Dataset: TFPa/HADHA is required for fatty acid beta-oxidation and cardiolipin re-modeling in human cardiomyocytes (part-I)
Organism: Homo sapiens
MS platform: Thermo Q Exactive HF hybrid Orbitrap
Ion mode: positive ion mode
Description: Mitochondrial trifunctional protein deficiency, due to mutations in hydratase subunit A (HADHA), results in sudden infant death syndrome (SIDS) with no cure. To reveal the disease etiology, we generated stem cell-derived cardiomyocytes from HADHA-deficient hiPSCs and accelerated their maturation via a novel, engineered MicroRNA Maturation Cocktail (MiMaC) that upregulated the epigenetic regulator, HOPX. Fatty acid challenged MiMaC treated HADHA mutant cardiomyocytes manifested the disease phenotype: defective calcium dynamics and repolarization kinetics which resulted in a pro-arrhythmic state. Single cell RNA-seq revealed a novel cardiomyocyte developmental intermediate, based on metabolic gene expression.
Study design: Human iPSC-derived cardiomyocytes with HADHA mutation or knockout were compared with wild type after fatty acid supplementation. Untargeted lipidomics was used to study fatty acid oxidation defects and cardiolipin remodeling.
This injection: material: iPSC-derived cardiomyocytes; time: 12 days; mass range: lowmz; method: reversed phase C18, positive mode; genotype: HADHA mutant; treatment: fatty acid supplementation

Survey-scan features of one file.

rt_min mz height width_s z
0.37 258.1096 6.6e8 1 1
0.37 130.0496 2.9e7 1 -
0.37 149.0232 3.4e6 3 -
0.38 132.0766 3.7e7 1 -
0.39 280.0917 7.0e7 1 1
0.39 296.0657 3.8e7 1 1
0.39 301.1406 3.5e6 3 1
0.39 162.1122 2.3e8 1 1
0.39 184.0943 1.2e7 2 1
0.39 216.9225 5.5e6 1 -
0.39 348.0791 4.7e6 1 -
0.39 226.1047 3.7e6 2 -
0.40 204.1229 1.2e8 3 1
0.40 226.9512 1.5e7 2 -
0.40 137.0709 1.4e7 2 1
0.40 229.1545 7.5e6 3 1
0.40 242.9252 5.9e6 2 -
0.40 200.0682 4.1e6 2 -
0.40 265.1115 4.0e6 2 1
0.40 158.9640 3.5e6 2 -
0.40 192.1593 5.3e7 2 1
0.40 218.1385 1.9e7 2 1
0.40 214.1410 4.6e6 2 1
0.40 232.1541 3.6e6 2 1
0.41 246.1698 1.4e7 3 1
0.41 166.0861 3.7e6 3 1
0.42 170.0810 2.5e7 2 1
0.42 123.0552 4.8e6 2 1
0.43 148.0603 5.3e6 9 1
0.45 337.1045 3.6e7 2 1
0.45 321.1306 1.9e7 2 1
0.45 299.1487 1.4e7 2 1
0.45 344.2065 1.2e7 2 1
0.45 619.2721 7.2e6 2 1
0.46 175.1189 5.5e6 6 1
0.48 186.2215 3.5e6 2 1
0.49 207.1589 1.2e7 2 1
0.50 469.1620 1.0e7 3 1
0.50 163.1327 3.4e6 14 -
0.51 476.2639 1.3e7 2 1
0.51 171.1490 1.1e7 2 1
0.51 448.2326 8.2e6 2 1
0.51 453.1880 3.6e6 2 1
0.54 360.2742 4.9e6 2 1
0.55 186.0580 6.5e6 14 -
0.55 187.1262 1.8e7 2 1
0.55 203.1211 5.2e6 2 -
0.61 460.2688 6.8e7 2 1
0.61 415.2111 5.2e7 2 1
0.61 432.2376 2.3e7 2 1
0.61 437.1929 6.8e6 2 1
0.61 502.3157 6.5e6 2 1
0.61 453.1671 5.1e6 2 1
0.61 516.3315 3.7e6 2 1
0.61 459.2486 3.5e6 2 -
0.65 368.2790 4.8e6 2 1
0.66 516.3311 1.9e7 4 -
0.66 459.2481 1.5e7 4 -
0.66 488.2995 7.1e6 4 1
0.67 432.2375 2.5e9 2 1
0.67 415.2108 2.0e9 2 1
0.67 846.4413 2.4e8 2 1
0.67 281.1379 8.1e7 2 1
0.67 851.3967 5.8e7 2 1
0.67 437.1921 5.7e7 3 1
0.67 135.0801 1.7e7 2 1
0.67 397.2007 1.4e7 2 1
0.67 295.1173 1.1e7 2 1
0.67 344.2787 7.9e6 2 1
0.67 562.2638 5.8e6 2 -
0.68 502.3154 7.5e7 3 1
0.68 460.2685 4.1e8 4 1
0.68 453.1665 1.7e7 4 1
0.68 388.3052 6.8e6 2 -
0.68 517.3341 6.4e6 4 1
0.68 483.2487 5.8e6 3 -
0.68 867.3698 3.7e6 3 1
0.71 341.2795 2.8e7 2 1
0.73 394.2948 6.0e6 2 1
0.73 438.3208 3.5e6 1 1
0.74 370.2948 2.8e7 2 1
0.74 414.3211 1.3e7 2 1
0.74 313.3210 3.9e6 1 1
0.74 288.2894 3.6e6 3 -
0.74 474.2846 9.4e6 2 1
0.74 446.2532 7.3e6 2 1
0.74 429.2267 4.9e6 2 -
0.96 372.3105 2.1e7 4 1
0.96 286.2738 1.5e7 4 1
0.96 268.2632 4.4e6 4 1
0.96 308.2557 3.6e6 4 1
0.98 416.3366 1.6e7 3 1
0.99 267.1854 1.2e7 3 1
1.00 422.3261 4.9e6 3 1
1.09 398.3262 2.6e7 4 1
1.11 442.3523 1.6e7 3 1
1.12 269.2010 1.4e7 3 1
1.19 300.2895 1.6e7 3 1
1.19 322.2714 5.4e6 2 1
1.19 282.2789 3.7e6 3 1
1.19 448.3417 1.8e7 3 1
1.22 424.3417 2.1e7 3 1
1.23 466.2926 9.1e6 3 1
1.23 496.3394 4.0e6 3 1
1.25 149.0233 4.0e6 2 -
1.28 398.3263 3.3e6 5 1
1.36 496.3393 4.3e7 3 1
1.37 149.0233 4.1e6 8 -
1.38 522.3551 4.3e6 3 1
1.41 450.3575 6.8e6 3 1
1.42 149.0232 3.6e6 4 -
1.45 400.3418 1.1e8 3 1
1.46 424.3417 3.5e6 5 1
1.50 522.3551 7.3e6 3 1
1.50 444.3680 6.3e6 3 1
1.53 149.0233 3.9e6 6 -
1.54 284.3310 4.0e6 3 1
1.54 510.3552 3.7e6 3 1
1.56 450.3575 4.3e6 3 1
1.60 426.3574 1.1e8 3 1
1.67 149.0233 4.1e6 9 -
1.68 510.3551 6.0e7 3 1
1.68 532.3371 5.1e6 2 1
1.71 174.1277 5.3e6 3 1
1.74 149.0233 4.1e6 2 -
1.89 149.0233 5.4e6 14 -
2.08 524.3709 4.2e7 3 1
2.08 546.3528 3.7e6 3 1
2.10 149.0233 5.0e6 5 -
2.14 482.3239 3.4e6 3 1
2.19 428.3731 2.9e7 3 1
2.36 149.0233 6.5e6 16 -
2.45 682.3632 2.8e7 3 1
2.45 724.4098 1.1e7 2 1
2.45 149.0233 5.6e6 5 -
2.45 738.4255 4.2e6 2 1
2.46 654.3316 5.9e7 3 1
2.46 637.3049 2.2e7 3 1
2.46 659.2867 4.8e6 3 1
2.46 408.2928 3.9e6 3 1
2.53 149.0233 6.2e6 5 -
2.55 353.2660 1.6e7 4 1
2.56 149.0233 7.4e6 3 -
2.64 149.0233 6.0e6 3 -
2.79 228.1958 2.0e7 3 1
2.79 431.3840 1.4e7 3 1
2.79 408.3083 8.8e6 3 1
2.79 149.0233 7.5e6 10 -
2.79 226.1801 5.7e6 3 1
2.79 270.2426 3.9e6 3 1
2.84 149.0233 8.9e6 3 -
2.90 149.0233 9.4e6 5 -
2.94 431.3840 1.1e7 2 1
2.94 228.1957 1.7e7 2 1
2.94 408.3082 8.2e6 3 1
2.94 244.1906 6.4e6 2 1
2.94 226.1801 3.6e6 3 1
2.96 149.0233 1.2e7 4 -
2.97 367.2817 2.2e7 3 1
2.99 324.2167 4.5e6 142 -
3.07 301.1410 8.0e6 7 -
3.09 284.2946 6.8e6 2 1
3.11 381.2996 2.3e7 2 1
3.12 149.0233 1.7e7 5 -
3.13 416.3368 1.4e8 3 1
3.13 339.2892 1.2e7 2 1
3.13 399.3103 5.5e6 3 1
3.13 444.3680 5.2e6 4 1
3.14 421.2920 9.7e7 4 1
3.18 301.1410 6.5e6 4 -
3.21 413.2661 4.4e6 5 1
3.22 149.0233 2.0e7 6 -
3.23 279.1590 2.8e7 101 1
3.24 205.0859 5.1e6 101 1
3.24 381.2972 1.5e8 2 1
3.24 359.3153 2.5e7 2 1
3.24 376.3420 2.3e7 2 1
3.24 739.6057 9.6e6 2 1
3.24 341.3048 5.8e6 2 1
3.25 149.0233 2.2e7 10 1
3.32 301.1409 7.8e6 9 1
3.42 391.2842 2.1e8 3 1
3.42 149.0233 4.0e7 2 1
3.42 413.2660 4.0e7 3 1
3.42 436.3418 2.4e7 3 1
3.42 478.3889 2.2e7 3 1
3.42 803.5433 1.5e7 2 1
3.42 492.4045 8.6e6 3 1
3.46 338.3417 5.4e6 3 1
3.55 149.0233 1.7e7 5 -
3.58 638.3370 5.3e6 2 1
3.58 708.4153 4.9e6 2 1
3.58 621.3103 4.0e6 2 1
3.63 149.0233 1.9e7 7 -
3.64 338.3416 1.9e7 2 1
3.64 360.3236 3.6e6 2 1
3.72 149.0233 2.1e7 2 -
3.72 301.1409 9.2e6 24 1
3.82 149.0233 1.7e7 8 -
3.92 149.0233 1.7e7 13 -
